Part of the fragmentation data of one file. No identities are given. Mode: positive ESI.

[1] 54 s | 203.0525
BEGIN PEAKS
90.9782 -> 15
94.0642 -> 12
114.0677 -> 20
126.0543 -> 8
130.0868 -> 38
143.0535 -> 7
159.0883 -> 7
186.1117 -> 24
203.0520 -> 100
END PEAKS

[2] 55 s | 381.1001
BEGIN PEAKS
61.0293 -> 2
120.0796 -> 1
185.0430 -> 1
219.0473 -> 11
248.0874 -> 2
261.0476 -> 1
299.0024 -> 1
348.8061 -> 1
381.0999 -> 100
END PEAKS

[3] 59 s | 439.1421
BEGIN PEAKS
89.1659 -> 2
277.0894 -> 10
439.1423 -> 100
END PEAKS

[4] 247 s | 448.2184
BEGIN PEAKS
84.0805 -> 3
85.0287 -> 4
94.0651 -> 3
98.0976 -> 3
116.0699 -> 4
126.0921 -> 4
132.0429 -> 3
146.0964 -> 9
148.1126 -> 11
180.1010 -> 6
192.1016 -> 3
251.1387 -> 100
326.1708 -> 4
448.2187 -> 15
END PEAKS

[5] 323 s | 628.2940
BEGIN PEAKS
126.0219 -> 26
179.0701 -> 14
179.0762 -> 7
181.0501 -> 71
229.1603 -> 8
335.2373 -> 11
353.2480 -> 27
460.2527 -> 7
478.2616 -> 100
496.2730 -> 90
514.2849 -> 21
531.3066 -> 25
594.2412 -> 54
611.2677 -> 75
END PEAKS

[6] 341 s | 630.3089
BEGIN PEAKS
121.1011 -> 2
126.0220 -> 11
213.1639 -> 3
227.1439 -> 3
319.2425 -> 5
337.2524 -> 23
462.2679 -> 74
480.2787 -> 27
498.2884 -> 60
515.3154 -> 3
516.3015 -> 16
533.3254 -> 53
596.2579 -> 6
613.2835 -> 100
END PEAKS

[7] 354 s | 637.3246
BEGIN PEAKS
45.0327 -> 6
93.0696 -> 5
166.0857 -> 20
177.0522 -> 5
194.0822 -> 12
197.0807 -> 5
218.1527 -> 7
273.1608 -> 29
291.1684 -> 8
301.1528 -> 24
302.1017 -> 11
319.1646 -> 100
397.2219 -> 5
637.3261 -> 28
END PEAKS

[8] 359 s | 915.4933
BEGIN PEAKS
95.0844 -> 66
137.0620 -> 49
175.1187 -> 53
272.2110 -> 56
325.1658 -> 57
419.3347 -> 47
425.3372 -> 77
455.3497 -> 85
542.3595 -> 52
571.3928 -> 47
615.3868 -> 100
735.4198 -> 67
765.4482 -> 51
783.4496 -> 85
END PEAKS

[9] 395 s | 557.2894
BEGIN PEAKS
55.0536 -> 12
85.0270 -> 15
173.1346 -> 9
185.1398 -> 11
208.1415 -> 10
299.2339 -> 8
333.1813 -> 9
394.2655 -> 10
403.0795 -> 9
432.2705 -> 8
442.2311 -> 9
540.2790 -> 8
541.7396 -> 10
557.2883 -> 100
END PEAKS

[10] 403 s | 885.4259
BEGIN PEAKS
72.0799 -> 6
137.0606 -> 4
250.1441 -> 7
267.1694 -> 42
325.1075 -> 6
353.1020 -> 15
382.3156 -> 4
477.2042 -> 4
483.2128 -> 3
606.1713 -> 6
619.2663 -> 27
619.2776 -> 8
844.4277 -> 4
885.4288 -> 100
END PEAKS

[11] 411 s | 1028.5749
BEGIN PEAKS
373.2752 -> 15
391.2800 -> 4
391.2857 -> 4
408.3099 -> 12
506.2751 -> 6
781.5609 -> 11
799.5702 -> 4
879.5380 -> 6
896.5521 -> 4
914.5627 -> 5
994.5208 -> 100
995.5057 -> 4
995.5228 -> 4
995.5477 -> 3
END PEAKS

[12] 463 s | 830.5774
BEGIN PEAKS
177.0560 -> 12
261.1866 -> 10
353.2454 -> 22
371.2592 -> 73
371.2662 -> 15
389.2680 -> 44
407.2794 -> 100
424.3040 -> 99
424.3134 -> 16
812.3438 -> 12
813.5523 -> 89
814.5630 -> 8
821.9227 -> 9
830.5779 -> 29
END PEAKS

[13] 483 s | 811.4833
BEGIN PEAKS
123.0429 -> 64
149.0965 -> 42
157.0480 -> 23
187.0603 -> 29
205.0692 -> 26
241.0722 -> 37
259.0801 -> 38
267.1729 -> 100
368.2384 -> 27
457.3672 -> 51
475.0470 -> 42
520.3683 -> 22
681.3497 -> 25
794.3943 -> 32
END PEAKS

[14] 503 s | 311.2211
BEGIN PEAKS
55.0547 -> 12
69.0683 -> 100
77.0393 -> 31
91.0555 -> 55
128.0530 -> 16
129.0553 -> 46
147.1206 -> 13
149.0952 -> 32
179.1058 -> 31
202.0639 -> 29
275.1971 -> 41
296.0538 -> 10
END PEAKS

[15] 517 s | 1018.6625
BEGIN PEAKS
71.0842 -> 4
149.0963 -> 5
437.3082 -> 5
455.3148 -> 6
465.2978 -> 3
483.3128 -> 12
501.3209 -> 97
518.3484 -> 100
END PEAKS

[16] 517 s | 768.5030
BEGIN PEAKS
149.0957 -> 8
201.1635 -> 4
233.1538 -> 4
342.2119 -> 3
355.2560 -> 3
437.3066 -> 7
455.3143 -> 17
465.3016 -> 7
483.3091 -> 19
501.3200 -> 100
502.3338 -> 6
510.3353 -> 4
518.3485 -> 98
768.5042 -> 56
END PEAKS

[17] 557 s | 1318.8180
BEGIN PEAKS
44.0485 -> 4
121.0532 -> 2
268.2664 -> 4
299.2591 -> 4
318.1114 -> 2
422.2628 -> 3
422.2797 -> 3
440.2780 -> 100
462.2516 -> 3
762.4169 -> 4
862.3914 -> 3
879.5489 -> 85
935.4713 -> 3
945.6002 -> 2
END PEAKS

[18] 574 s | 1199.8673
BEGIN PEAKS
415.2814 -> 31
418.2422 -> 3
807.4219 -> 3
807.5720 -> 100
END PEAKS

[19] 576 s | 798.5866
BEGIN PEAKS
337.2542 -> 9
355.2632 -> 21
373.2732 -> 17
373.2802 -> 2
408.3102 -> 100
409.3067 -> 3
538.5194 -> 5
798.5933 -> 3
END PEAKS

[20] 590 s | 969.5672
BEGIN PEAKS
173.0205 -> 12
313.2760 -> 100
314.2740 -> 8
379.2334 -> 10
449.2592 -> 10
449.2661 -> 28
467.2777 -> 86
485.2877 -> 41
554.2477 -> 15
724.3458 -> 4
780.5220 -> 8
784.8697 -> 12
871.4299 -> 8
969.5782 -> 8
END PEAKS

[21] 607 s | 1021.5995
BEGIN PEAKS
142.0280 -> 28
143.0296 -> 51
265.2625 -> 17
339.2876 -> 95
369.3506 -> 37
404.2852 -> 17
475.2835 -> 100
493.2979 -> 58
497.3337 -> 37
497.3450 -> 15
511.3068 -> 81
524.3181 -> 22
694.4957 -> 18
697.3354 -> 19
END PEAKS

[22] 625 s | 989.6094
BEGIN PEAKS
155.0108 -> 51
173.0227 -> 13
225.2201 -> 5
229.0472 -> 22
247.0568 -> 19
375.2117 -> 11
434.3132 -> 5
495.3081 -> 100
495.4143 -> 11
564.2641 -> 15
743.5429 -> 14
759.5744 -> 11
768.3778 -> 19
980.4246 -> 8
END PEAKS

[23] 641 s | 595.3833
BEGIN PEAKS
57.0704 -> 23
89.0592 -> 30
92.0569 -> 25
137.0602 -> 74
177.0902 -> 58
199.1272 -> 33
277.0692 -> 51
301.1787 -> 23
333.1944 -> 26
401.3413 -> 100
541.3448 -> 47
551.2638 -> 41
559.3593 -> 29
589.7221 -> 32
END PEAKS

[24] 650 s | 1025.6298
BEGIN PEAKS
109.1001 -> 18
229.0495 -> 8
341.3045 -> 100
342.3026 -> 4
477.2964 -> 49
487.2037 -> 4
494.0020 -> 4
495.3070 -> 43
495.3154 -> 20
503.2912 -> 3
513.3209 -> 46
535.2967 -> 5
574.4109 -> 6
828.3214 -> 5
END PEAKS

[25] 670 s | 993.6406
BEGIN PEAKS
89.0591 -> 12
137.1343 -> 3
173.0231 -> 6
229.0453 -> 15
491.2718 -> 6
497.3231 -> 100
499.3470 -> 3
693.4606 -> 9
747.5805 -> 4
747.5991 -> 6
783.2715 -> 10
848.5595 -> 5
907.6520 -> 19
993.6277 -> 4
END PEAKS

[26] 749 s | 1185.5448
BEGIN PEAKS
163.0384 -> 21
203.1809 -> 26
550.4854 -> 7
580.4217 -> 7
593.2722 -> 100
593.4398 -> 9
595.2897 -> 13
683.5965 -> 9
802.5180 -> 11
821.0103 -> 19
END PEAKS

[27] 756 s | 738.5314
BEGIN PEAKS
126.0221 -> 42
133.1001 -> 13
145.0853 -> 12
208.0642 -> 13
299.2523 -> 15
299.2567 -> 20
313.2731 -> 16
337.2586 -> 11
462.2652 -> 25
480.2796 -> 100
485.3592 -> 12
498.2887 -> 75
549.4883 -> 37
721.5327 -> 11
END PEAKS

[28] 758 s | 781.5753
BEGIN PEAKS
57.0327 -> 13
126.0223 -> 37
145.0845 -> 17
184.0720 -> 24
185.0775 -> 15
337.2553 -> 12
462.2679 -> 15
480.2771 -> 100
498.2888 -> 41
503.3347 -> 22
537.4857 -> 13
764.5365 -> 15
764.5578 -> 16
781.5721 -> 31
END PEAKS

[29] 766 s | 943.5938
BEGIN PEAKS
535.2709 -> 100
535.3326 -> 3
END PEAKS
